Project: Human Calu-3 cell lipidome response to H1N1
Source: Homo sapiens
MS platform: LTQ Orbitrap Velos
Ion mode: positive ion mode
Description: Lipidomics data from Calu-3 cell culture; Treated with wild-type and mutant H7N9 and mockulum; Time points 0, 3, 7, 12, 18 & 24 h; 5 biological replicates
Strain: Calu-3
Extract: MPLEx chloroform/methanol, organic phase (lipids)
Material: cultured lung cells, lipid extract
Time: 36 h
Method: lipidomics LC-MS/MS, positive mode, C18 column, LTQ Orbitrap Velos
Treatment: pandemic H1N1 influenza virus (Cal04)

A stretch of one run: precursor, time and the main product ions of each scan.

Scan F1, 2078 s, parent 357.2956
316.854 = 1000
267.964 = 304
326.849 = 229
115.037 = 206
227.922 = 131
287.002 = 79
317.856 = 51
298.842 = 50
237.918 = 28
167.083 = 23
285.006 = 21
279.953 = 21

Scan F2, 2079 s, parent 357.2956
245.167 = 1000
114.984 = 492
339.199 = 408
133.025 = 280
227.180 = 200
340.172 = 151
113.094 = 139
299.204 = 103
348.763 = 97
265.335 = 68
283.105 = 53
329.314 = 52
269.128 = 50
313.271 = 48
301.179 = 42
297.053 = 40
231.149 = 39
149.183 = 38
272.179 = 38
341.181 = 35
298.034 = 34
197.148 = 34
314.052 = 30
282.128 = 28
300.208 = 28
321.292 = 26
177.130 = 25
251.245 = 24
287.274 = 24
223.169 = 24
178.986 = 23
315.196 = 22
267.953 = 21
322.399 = 21
181.173 = 20

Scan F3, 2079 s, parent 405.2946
149.021 = 1000
365.893 = 102
302.938 = 73
346.815 = 70
222.271 = 43
133.841 = 40
147.883 = 39
203.151 = 39
289.683 = 39
315.328 = 39
296.913 = 38
396.962 = 36
124.950 = 36

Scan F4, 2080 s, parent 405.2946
261.189 = 1000
387.387 = 890
127.062 = 673
113.097 = 627
279.175 = 521
293.245 = 407
275.090 = 387
388.289 = 232
85.095 = 165
149.079 = 146
369.221 = 113
344.993 = 96
167.031 = 85
247.242 = 66
251.183 = 60
363.170 = 58
323.234 = 57
209.116 = 55
307.305 = 54
320.068 = 51
377.932 = 48
99.103 = 47
377.277 = 45
346.825 = 44
155.175 = 41
289.223 = 37
206.978 = 36
331.291 = 36
385.930 = 35
396.235 = 31
265.169 = 30
321.235 = 30
339.262 = 29
341.381 = 28
205.078 = 28
343.196 = 27

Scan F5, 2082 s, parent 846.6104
661.786 = 1000
828.672 = 683
787.529 = 118
800.582 = 110
562.697 = 104
792.583 = 98
759.407 = 96
803.687 = 69
510.894 = 68
605.693 = 67
802.132 = 66
810.223 = 65
829.745 = 61
628.243 = 60
688.606 = 60
767.444 = 56
464.258 = 56
320.887 = 51
309.020 = 51
748.430 = 48
482.426 = 47
710.978 = 45
745.807 = 45
788.161 = 45
564.410 = 44
618.674 = 44
531.462 = 39
565.425 = 36
722.692 = 35
716.724 = 34
505.374 = 33
728.545 = 33
639.601 = 32
712.212 = 32
184.060 = 31
791.154 = 28

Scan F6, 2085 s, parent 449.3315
431.310 = 1000
432.181 = 332
389.168 = 232
243.119 = 169
413.370 = 129
432.993 = 122
365.075 = 100
386.075 = 89
387.056 = 88
417.499 = 86
277.177 = 80
335.213 = 64
284.924 = 64
309.152 = 61
308.148 = 55
209.216 = 55
357.190 = 49
278.961 = 49
151.088 = 49
406.655 = 49
400.906 = 48
233.257 = 47
447.218 = 43
393.098 = 42
181.118 = 41
364.129 = 41
403.402 = 41
297.349 = 41
369.193 = 40
311.309 = 38
327.213 = 36
109.028 = 36
323.294 = 35
294.245 = 34
373.300 = 32
349.263 = 32

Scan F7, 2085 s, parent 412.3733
412.373 = 1000
312.286 = 560
272.255 = 153
255.228 = 104
356.311 = 26
123.115 = 17

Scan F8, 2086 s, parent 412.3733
312.267 = 1000
272.222 = 162
255.237 = 106
356.400 = 78
301.126 = 59
395.349 = 37
313.315 = 37
394.202 = 31

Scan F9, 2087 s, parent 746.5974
183.994 = 1000
728.469 = 212
605.631 = 196
729.479 = 110
561.630 = 67
686.322 = 63
219.176 = 41
688.488 = 37
660.909 = 33
547.338 = 32
661.541 = 31
592.681 = 30
703.517 = 26
631.493 = 25
649.993 = 24
611.160 = 24
339.246 = 23
711.935 = 23
185.114 = 23
380.320 = 21

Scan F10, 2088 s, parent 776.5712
758.627 = 1000
183.972 = 905
591.699 = 574
676.610 = 474
636.563 = 403
759.638 = 166
656.771 = 163
691.314 = 145
465.325 = 131
635.584 = 129
716.955 = 123
652.714 = 109
730.680 = 105
717.816 = 102
490.394 = 102
186.097 = 91
713.671 = 90
413.439 = 89
714.722 = 87
694.424 = 85
744.693 = 84
740.783 = 77
589.065 = 76
517.195 = 75
620.697 = 71
704.324 = 64
702.470 = 64
381.400 = 60
692.170 = 59
599.687 = 59
688.463 = 52
301.267 = 51
733.636 = 51
748.525 = 46
512.119 = 44
718.501 = 43

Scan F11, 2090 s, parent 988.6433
313.233 = 1000
401.211 = 651
201.109 = 521
111.043 = 189
129.053 = 122
513.333 = 122
183.099 = 106
601.314 = 78
255.156 = 67
101.058 = 63
383.200 = 41
713.439 = 25
273.164 = 21

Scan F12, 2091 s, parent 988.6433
713.525 = 1000
513.364 = 786
313.176 = 488
841.572 = 347
401.198 = 339
971.627 = 283
729.440 = 204
601.321 = 117
970.356 = 108
529.270 = 97
731.469 = 66
712.655 = 64
840.580 = 61
641.404 = 58
571.163 = 48
928.735 = 46
633.250 = 43
823.615 = 42
406.224 = 35
711.291 = 32
903.543 = 31
704.236 = 27
899.615 = 23
714.407 = 23
642.495 = 22
972.917 = 21
830.303 = 21
645.279 = 21
839.291 = 20

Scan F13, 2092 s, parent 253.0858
168.982 = 1000
229.920 = 902
108.925 = 718
116.966 = 524
195.033 = 443
239.915 = 209
132.961 = 205
193.000 = 167
150.953 = 152
126.935 = 114
123.115 = 113
109.100 = 95
196.167 = 94
95.084 = 93
211.025 = 91
138.991 = 64
235.200 = 62
235.163 = 56
150.972 = 53
137.094 = 53
121.099 = 52
217.189 = 44
137.107 = 44
235.240 = 43
235.139 = 39
197.116 = 39
245.135 = 36
207.137 = 35
213.780 = 31

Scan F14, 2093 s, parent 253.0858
194.986 = 1000
211.048 = 798
235.118 = 745
192.891 = 397
217.155 = 190
207.163 = 120
139.086 = 92
175.119 = 64
168.980 = 56
197.154 = 51
165.212 = 42
137.169 = 38
151.141 = 36
189.058 = 35
157.153 = 32
147.012 = 31
236.036 = 30
177.058 = 26
225.256 = 26
209.173 = 26
153.187 = 21
196.197 = 21

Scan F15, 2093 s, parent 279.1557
149.021 = 1000
109.100 = 172
95.084 = 155
255.908 = 135
261.219 = 134
137.131 = 112
135.114 = 102
123.079 = 94

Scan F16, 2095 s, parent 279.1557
204.999 = 1000
261.235 = 492
166.986 = 339
148.984 = 216
219.068 = 104
235.195 = 85
262.019 = 81
251.182 = 77
233.066 = 71
237.061 = 62
250.290 = 47
221.030 = 34
181.220 = 33
217.258 = 32
111.023 = 30
195.114 = 28
243.205 = 28
209.091 = 21
147.186 = 21

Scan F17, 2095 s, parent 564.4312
104.106 = 1000
564.430 = 742
184.071 = 123
133.084 = 46

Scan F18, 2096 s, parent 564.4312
547.321 = 1000
546.378 = 326
503.343 = 190
477.275 = 117
505.225 = 108
479.147 = 95
371.209 = 82
548.259 = 76
504.267 = 70
521.355 = 67
506.589 = 58
556.259 = 56
364.263 = 53
459.262 = 46
529.366 = 45
507.344 = 43
554.978 = 43
365.221 = 39
466.508 = 33
500.788 = 28
480.102 = 26
538.202 = 24
520.232 = 24
519.351 = 22
522.320 = 22
463.119 = 21
253.151 = 21
501.836 = 21

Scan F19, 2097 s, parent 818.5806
800.654 = 1000
633.745 = 782
801.652 = 388
782.738 = 239
184.048 = 236
482.454 = 185
759.604 = 181
731.561 = 109
661.652 = 98
675.839 = 92
775.997 = 88
580.477 = 84
802.668 = 80
756.551 = 63
758.724 = 62
773.318 = 54
628.669 = 54
774.325 = 52
522.551 = 51
677.559 = 50
353.194 = 49
783.817 = 48
734.445 = 48
682.089 = 45
699.042 = 44
515.206 = 42
757.646 = 41
733.223 = 40
720.672 = 39
784.885 = 39
577.350 = 38
760.560 = 38
611.806 = 37
695.563 = 35
729.296 = 34
309.117 = 32

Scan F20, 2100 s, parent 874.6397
689.730 = 1000
787.448 = 386
856.618 = 331
590.186 = 141
815.799 = 87
788.561 = 82
657.526 = 80
826.033 = 72
857.575 = 65
678.562 = 53
689.023 = 53
830.375 = 49
660.750 = 45
789.478 = 45
814.544 = 45
592.197 = 44
719.630 = 42
566.377 = 42
554.262 = 41
816.488 = 38
434.261 = 38
703.481 = 37
838.430 = 36
865.625 = 33
742.358 = 31
667.425 = 29
470.456 = 27
813.875 = 26
812.429 = 26
842.647 = 26
424.342 = 24
324.704 = 24
697.505 = 22
384.205 = 20
605.762 = 20
286.856 = 20

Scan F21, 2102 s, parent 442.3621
425.333 = 1000
424.356 = 708
369.411 = 506
382.216 = 380
284.180 = 333
313.346 = 281
357.080 = 261
400.774 = 254
397.393 = 182
271.131 = 139
270.198 = 124
299.248 = 90
382.858 = 77
386.434 = 66
383.734 = 64
426.232 = 61
405.959 = 60
309.197 = 58
329.144 = 58
410.998 = 58
134.144 = 56
354.213 = 56
355.197 = 55
252.310 = 51
111.022 = 51
330.069 = 49
367.840 = 48
280.254 = 47
283.112 = 45
434.265 = 42
197.124 = 41
371.957 = 41
225.152 = 39
185.032 = 36
226.199 = 34
127.170 = 32

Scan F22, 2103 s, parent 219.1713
163.138 = 1000
201.061 = 347
145.130 = 304
159.025 = 282
161.086 = 216
202.143 = 210
135.147 = 128
191.114 = 88
151.108 = 66
183.015 = 51
141.018 = 36

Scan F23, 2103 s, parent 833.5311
163.109 = 1000
219.171 = 770
107.048 = 656
184.071 = 324
498.216 = 257
486.216 = 252
592.257 = 196
213.088 = 153
380.176 = 124
746.469 = 100
546.250 = 49
185.075 = 36
440.211 = 30

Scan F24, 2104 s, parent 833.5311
592.302 = 1000
648.315 = 908
704.405 = 417
746.527 = 126
647.265 = 59
815.440 = 42
219.136 = 36
649.422 = 27
789.325 = 22
705.460 = 21
747.748 = 21

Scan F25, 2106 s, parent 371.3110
259.142 = 1000
241.092 = 270
146.984 = 237
128.976 = 231
329.005 = 193
355.096 = 146
353.227 = 125
194.988 = 51
111.025 = 35
310.992 = 32
295.065 = 25

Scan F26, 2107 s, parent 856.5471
769.470 = 1000
184.041 = 450
771.619 = 406
638.254 = 226
838.778 = 160
572.258 = 130
716.560 = 113
800.461 = 100
814.336 = 82
797.673 = 77
753.644 = 71
464.419 = 66
636.471 = 64
756.654 = 62
670.490 = 59
639.427 = 58
839.432 = 57
824.405 = 52
798.600 = 52
669.327 = 51
751.598 = 51
463.115 = 46
770.411 = 46
729.172 = 44
622.175 = 44
650.921 = 44
649.593 = 42
819.441 = 40
419.214 = 36
715.500 = 35
671.557 = 34
500.033 = 34
554.316 = 34
820.331 = 34
551.606 = 33
544.247 = 32

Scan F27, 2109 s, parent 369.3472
369.348 = 1000
324.321 = 235
147.115 = 147
161.130 = 138
135.115 = 118
327.073 = 113
109.100 = 82
243.207 = 70
259.238 = 67
175.145 = 66
215.176 = 59
233.223 = 55
189.161 = 54
149.130 = 54
95.084 = 52
203.176 = 51
257.222 = 48
123.115 = 47
287.269 = 46
273.254 = 39
121.099 = 36
163.146 = 33
247.238 = 32
229.191 = 30
133.099 = 27
97.100 = 25
205.192 = 24
217.192 = 24
219.207 = 23
111.115 = 21
201.160 = 20
179.177 = 19
107.084 = 19
137.131 = 18
245.223 = 18
165.161 = 16

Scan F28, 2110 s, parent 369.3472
369.350 = 1000
243.174 = 668
324.332 = 537
233.227 = 485
161.125 = 475
287.253 = 426
259.209 = 414
257.274 = 301
273.194 = 280
327.189 = 275
189.131 = 275
203.196 = 268
215.164 = 254
135.040 = 249
147.076 = 225
175.219 = 208
285.241 = 193
351.236 = 180
149.101 = 179
219.236 = 176
247.242 = 174
229.203 = 172
217.199 = 172
313.346 = 168
299.213 = 146
205.137 = 107
179.134 = 102
201.161 = 99
163.168 = 96
245.252 = 87
165.103 = 84
123.107 = 73
267.229 = 69
261.263 = 68
193.178 = 64
271.249 = 62

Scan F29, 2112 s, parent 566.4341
369.298 = 1000
549.432 = 392
548.365 = 240
558.182 = 118
372.163 = 95
508.412 = 94
506.469 = 76
505.318 = 76
481.236 = 59
531.457 = 52
509.109 = 50
422.326 = 39
522.172 = 37
489.711 = 36
370.117 = 34
530.377 = 33
550.854 = 33
524.342 = 32
523.564 = 31
522.886 = 30
472.370 = 30
378.204 = 29
503.038 = 28
423.141 = 26
413.484 = 26
465.310 = 24
233.173 = 23
309.253 = 22
450.520 = 21
371.259 = 21
533.188 = 21
507.285 = 20
405.432 = 20

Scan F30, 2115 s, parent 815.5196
797.473 = 1000
505.253 = 744
431.357 = 527
756.470 = 393
798.542 = 335
184.077 = 315
771.331 = 245
728.663 = 178
788.452 = 170
675.432 = 169
630.663 = 167
705.264 = 153
755.277 = 153
674.555 = 134
219.051 = 131
608.701 = 128
571.311 = 127
457.285 = 120
716.488 = 117
765.766 = 114
730.395 = 98
717.809 = 95
752.225 = 91
685.340 = 89
741.683 = 89
733.560 = 89
643.681 = 86
590.400 = 84
478.539 = 83
787.141 = 66
698.257 = 65
754.263 = 65
656.491 = 62
223.997 = 55
758.151 = 51
185.128 = 50

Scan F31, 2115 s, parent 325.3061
265.984 = 1000
233.161 = 889
95.084 = 684
109.100 = 604
91.053 = 529
223.975 = 513
265.002 = 445
123.115 = 407
97.100 = 381
222.973 = 338
137.130 = 243
264.981 = 234
266.987 = 213
111.115 = 175
257.243 = 172
105.032 = 123
224.974 = 116
149.131 = 108
308.155 = 107
135.114 = 102
221.989 = 99
227.921 = 82
124.136 = 78
173.089 = 77
163.144 = 76
151.145 = 66
132.034 = 59
121.099 = 59
307.203 = 58
178.010 = 57
188.150 = 56
140.147 = 54
193.190 = 54
212.061 = 52
218.872 = 47

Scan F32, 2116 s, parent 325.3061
307.237 = 1000
257.182 = 702
264.945 = 571
235.288 = 423
253.309 = 282
279.266 = 195
255.298 = 154
151.012 = 144
233.170 = 142
266.137 = 135
289.286 = 122
267.080 = 114
308.149 = 97
239.258 = 95
165.169 = 94
179.143 = 86
298.099 = 74
205.104 = 62
283.230 = 62
135.156 = 59
251.172 = 58
227.246 = 58
111.068 = 56
293.175 = 56
208.106 = 50
193.089 = 49
281.032 = 41
181.176 = 39
139.104 = 39
213.240 = 38
73.081 = 33
177.108 = 33
298.744 = 32
185.197 = 32
209.159 = 31
187.165 = 30

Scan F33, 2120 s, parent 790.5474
605.599 = 1000
772.860 = 265
731.519 = 151
591.405 = 128
773.685 = 112
184.015 = 88
730.561 = 62
746.625 = 44
747.480 = 42
703.141 = 39
678.434 = 39
644.521 = 36
482.352 = 36
498.190 = 34
487.336 = 32
754.849 = 31
352.191 = 31
650.508 = 29
628.496 = 29
667.702 = 29
781.882 = 29
762.602 = 28
576.359 = 26
734.432 = 25
729.431 = 24
446.242 = 22
689.312 = 21
756.653 = 21
765.923 = 21
606.254 = 20

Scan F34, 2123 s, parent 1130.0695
575.048 = 1000
1111.997 = 738
1044.772 = 443
795.732 = 394
808.553 = 323
1071.694 = 252
547.168 = 234
1072.733 = 232
1089.928 = 213
857.544 = 208
559.074 = 132
1098.915 = 127
797.476 = 125
510.561 = 124
967.134 = 113
1069.778 = 112
849.557 = 103
725.091 = 93
719.488 = 89
787.509 = 69
581.396 = 37

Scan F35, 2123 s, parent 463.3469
327.192 = 1000
224.975 = 527
184.069 = 136
207.972 = 123
156.981 = 97
341.999 = 95
269.770 = 92

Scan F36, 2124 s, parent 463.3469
445.351 = 1000
446.201 = 642
327.236 = 488
407.064 = 246
403.159 = 148
377.901 = 122
405.406 = 120
427.423 = 118
440.829 = 75
371.295 = 64
421.282 = 59
222.270 = 55
281.220 = 55
419.267 = 53
455.977 = 53
455.206 = 52
340.136 = 51
277.287 = 50
364.219 = 48
401.751 = 48
436.364 = 47
404.148 = 46
123.001 = 46
379.161 = 45
428.511 = 43
461.565 = 40
386.435 = 39
184.139 = 38
365.383 = 36
337.337 = 36
422.236 = 35
420.355 = 34
328.367 = 34
255.191 = 32
435.462 = 30
347.408 = 29

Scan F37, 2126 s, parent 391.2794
279.118 = 1000
148.985 = 820
113.079 = 280
261.016 = 223
166.964 = 154
71.073 = 72
373.328 = 34
250.997 = 20

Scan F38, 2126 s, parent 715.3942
603.270 = 1000
715.394 = 993
659.331 = 272
547.208 = 170

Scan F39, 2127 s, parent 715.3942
659.381 = 1000
603.346 = 97
660.385 = 24

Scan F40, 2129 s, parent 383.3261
383.326 = 1000
175.109 = 122
365.315 = 120
95.084 = 78
189.125 = 70
109.100 = 59
135.115 = 36
121.063 = 35
157.099 = 34
121.099 = 34
147.115 = 33
159.114 = 33
325.284 = 32
123.115 = 31
133.099 = 31
177.125 = 31
107.084 = 31
229.155 = 30
271.201 = 29
253.191 = 28
163.109 = 27
149.130 = 27
247.238 = 27
145.099 = 26
205.192 = 24
171.115 = 24
119.084 = 23
173.130 = 23
161.094 = 22
161.130 = 20
123.079 = 20
149.094 = 20
215.140 = 19
105.068 = 19
185.130 = 19
219.207 = 18
